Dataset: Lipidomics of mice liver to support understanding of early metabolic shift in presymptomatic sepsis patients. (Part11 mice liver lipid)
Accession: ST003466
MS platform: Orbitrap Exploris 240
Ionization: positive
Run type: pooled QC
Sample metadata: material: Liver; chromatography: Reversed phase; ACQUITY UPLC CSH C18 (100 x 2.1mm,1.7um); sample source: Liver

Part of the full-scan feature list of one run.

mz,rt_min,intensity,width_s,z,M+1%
906.313,6.15,5.6e6,7,-,-
907.314,6.15,5.3e6,7,1,81
892.299,6.15,4.0e6,6,1,78
832.585,6.16,4.6e6,9,1,54
790.574,6.20,3.9e7,12,1,51
626.216,6.25,2.3e6,7,1,64
702.214,6.29,7.3e6,6,1,62
730.245,6.29,4.2e6,6,1,64
814.574,6.32,3.3e7,6,1,50
804.551,6.32,7.6e6,5,1,48
782.569,6.33,1.6e8,7,1,50
698.499,6.34,3.6e6,6,1,47
754.562,6.34,3.0e6,7,1,48
768.553,6.34,2.1e6,6,1,43
834.601,6.35,2.5e6,8,1,52
740.558,6.49,3.4e6,14,1,47
707.169,6.53,5.8e6,6,1,65
744.260,6.53,5.6e6,7,1,68
723.143,6.53,5.2e6,5,1,61
730.245,6.54,1.5e7,7,1,70
702.213,6.55,3.2e7,6,1,65
595.137,6.55,5.8e6,6,1,52
667.176,6.57,2.8e6,7,1,61
764.522,6.58,2.2e7,6,1,47
369.352,6.58,5.0e6,6,1,30
738.506,6.58,4.1e6,6,1,46
838.572,6.58,2.7e6,8,1,55
798.528,6.59,2.4e6,5,1,50
816.590,6.60,1.5e8,6,1,53
756.554,6.60,2.4e7,6,1,45
759.589,6.60,3.9e6,5,1,58
794.570,6.60,2.8e6,7,1,49
882.600,6.60,2.4e6,5,1,54
744.554,6.61,1.2e7,6,1,48
790.537,6.61,5.7e6,6,1,49
814.575,6.63,5.8e6,8,1,55
766.574,6.64,1.7e7,7,1,50
862.625,6.64,8.8e6,5,1,54
778.574,6.64,7.1e6,7,1,46
784.581,6.64,4.5e6,7,1,41
884.607,6.64,3.8e6,5,1,45
371.265,6.64,3.3e6,5,2,50
810.599,6.65,2.4e6,5,1,49
722.548,6.66,3.8e6,4,2,83
1406.143,6.69,4.7e6,6,1,98
703.575,6.70,6.5e8,8,1,44
725.557,6.70,3.1e7,5,1,50
716.559,6.70,2.5e6,9,-,-
742.531,6.71,2.2e6,9,1,55
774.046,6.73,2.6e6,5,2,103
203.086,6.74,5.2e6,9,-,-
928.591,6.75,9.7e6,8,-,-
793.588,6.75,2.4e6,10,-,-
1177.829,6.75,2.2e6,7,-,-
790.575,6.76,3.9e7,11,1,53
202.078,6.76,2.6e7,8,1,13
807.649,6.76,4.8e6,7,-,-
1221.343,6.76,3.5e6,7,-,-
806.569,6.78,2.2e9,8,1,51
826.044,6.78,3.6e6,8,2,65
201.646,6.78,3.0e6,8,-,-
911.565,6.78,2.8e6,6,-,-
1220.339,6.78,2.4e6,7,2,159
764.559,6.78,2.0e6,9,-,-
740.522,6.79,8.0e6,8,1,65
929.593,6.79,5.1e6,8,1,44
890.522,6.79,2.7e6,10,1,52
1231.332,6.79,2.3e6,7,-,-
770.570,6.80,3.1e6,9,1,40
817.554,6.80,2.2e6,7,2,132
825.543,6.82,3.9e6,7,-,-
828.551,6.83,3.7e7,12,1,55
844.525,6.83,1.1e7,12,1,54
772.528,6.84,4.6e7,7,1,47
1228.825,6.84,2.8e6,9,-,-
706.538,6.86,1.8e7,8,1,43
778.574,6.89,4.2e7,9,1,48
800.556,6.90,2.5e6,8,1,53
738.647,6.96,4.0e6,9,1,47
832.585,7.00,7.7e7,9,1,56
836.544,7.00,6.4e6,8,1,54
854.567,7.00,4.2e6,8,1,54
792.590,7.04,5.5e6,9,1,52
804.590,7.10,2.8e6,15,1,48
744.260,7.17,1.9e7,7,1,68
766.574,7.22,6.0e6,13,1,43
536.165,7.22,2.9e6,7,-,-
732.554,7.23,3.5e7,18,1,46
909.545,7.23,2.3e6,8,1,53
904.591,7.26,3.5e7,6,1,53
887.563,7.26,7.8e6,7,1,62
627.535,7.26,5.7e6,7,1,55
742.576,7.26,3.3e6,8,1,52
794.058,7.28,2.2e6,8,2,59
821.529,7.29,4.9e6,11,-,-
858.598,7.29,3.9e6,8,1,65
203.086,7.29,3.2e6,7,-,-
786.505,7.29,2.6e6,10,1,55
1184.841,7.29,2.0e6,5,2,104
782.569,7.30,1.3e9,8,1,48
764.522,7.30,9.2e7,8,1,46
202.078,7.30,1.4e7,7,1,12
801.544,7.30,2.2e6,8,2,76
793.559,7.31,2.6e6,7,1,51
804.551,7.33,3.6e7,10,1,48
820.525,7.33,9.0e6,10,-,-
768.591,7.36,6.2e6,8,1,54
748.527,7.38,1.0e7,8,1,51
866.626,7.38,2.9e6,9,1,52
846.540,7.47,3.2e6,9,1,58
830.567,7.48,1.2e7,10,1,51
558.486,7.48,8.7e6,7,1,37
609.593,7.48,3.2e6,8,1,36
536.504,7.49,2.1e7,7,1,40
705.591,7.49,9.6e6,8,1,50
760.201,7.49,7.9e6,7,1,63
852.231,7.49,5.8e6,7,1,69
754.574,7.49,4.9e6,8,1,41
574.460,7.49,2.7e6,6,1,42
808.585,7.51,3.3e8,9,1,51
518.493,7.51,1.4e7,7,1,38
766.560,7.51,9.2e6,9,1,45
820.584,7.51,4.6e6,8,1,56
577.519,7.52,3.6e6,9,1,49
815.554,7.52,2.3e6,8,-,-
790.537,7.53,7.4e7,8,1,52
812.544,7.53,5.2e7,9,1,48
880.590,7.53,3.0e6,7,1,46
1316.050,7.54,2.0e6,6,1,97
202.078,7.58,1.3e7,11,1,10
758.569,7.59,1.5e9,9,1,47
790.576,7.59,2.0e7,8,1,46
203.086,7.59,3.1e6,10,-,-
1149.343,7.59,2.6e6,5,-,-
1148.337,7.62,2.0e6,7,2,137
796.525,7.63,9.8e6,11,1,48
769.557,7.63,3.3e6,8,2,86
781.055,7.63,2.3e6,7,-,-
780.551,7.64,3.7e7,11,1,49
741.194,7.64,3.2e6,8,-,-
742.198,7.64,2.7e6,6,1,76
777.541,7.64,2.7e6,8,2,116
842.521,7.64,2.5e6,10,1,53
776.232,7.65,5.8e6,7,1,66
848.542,7.65,2.2e6,11,1,39
792.589,7.66,2.1e7,9,1,50
558.486,7.79,2.1e6,7,1,38
717.589,7.79,2.1e6,8,1,41
700.234,7.80,8.0e6,8,1,62
822.540,7.81,5.0e6,8,1,50
788.543,7.81,4.6e6,9,1,52
806.567,7.82,2.3e7,8,1,47
838.572,7.82,5.4e6,7,1,49
763.508,7.82,2.5e6,8,-,-
784.585,7.83,4.6e8,8,1,49
816.590,7.83,1.1e8,8,1,54
834.600,7.83,1.7e7,8,1,59
820.585,7.83,1.5e7,8,1,56
536.504,7.83,2.6e6,7,1,43
1480.039,7.84,4.1e6,7,1,99
762.504,7.86,4.7e6,8,-,-
740.522,7.87,1.7e8,9,1,45
784.489,7.87,3.6e6,8,1,48
720.553,7.90,1.4e7,8,1,40
203.086,7.93,3.4e6,14,-,-
793.717,7.94,2.8e6,11,-,-
792.590,7.95,2.3e9,10,1,51
415.772,7.96,2.3e6,10,2,58
1199.369,7.96,2.2e6,8,2,134
1207.354,7.96,2.0e6,8,2,143
814.572,7.98,4.1e7,13,1,50
796.602,7.98,1.2e7,9,1,22
811.563,7.98,4.1e6,7,2,108
1233.862,7.98,2.1e6,9,2,101
202.078,7.99,1.6e7,13,-,-
876.541,7.99,3.0e6,10,1,65
1210.365,7.99,2.5e6,7,2,112
831.549,8.01,6.5e6,13,1,49
981.334,8.03,3.4e6,8,-,-
983.333,8.03,2.3e6,8,1,48
924.270,8.04,1.3e8,8,1,86
830.546,8.04,1.0e7,14,-,-
952.301,8.04,8.5e6,6,1,75
850.250,8.06,2.2e6,8,1,71
980.333,8.08,3.9e6,7,-,-
982.333,8.08,3.1e6,9,-,-
766.538,8.09,1.7e8,8,1,48
906.607,8.09,3.7e6,8,1,53
788.519,8.12,5.9e6,9,1,49
752.607,8.12,3.4e6,9,-,-
753.613,8.13,5.5e7,9,1,46
692.559,8.13,6.3e6,9,1,41
852.230,8.15,5.4e6,9,-,-
853.230,8.15,4.8e6,7,1,70
818.605,8.16,3.6e8,9,1,54
808.585,8.16,2.3e7,14,1,51
810.600,8.16,1.8e7,9,1,49
840.587,8.16,1.4e7,10,1,55
746.569,8.17,6.2e6,12,1,50
856.561,8.17,4.0e6,10,1,54
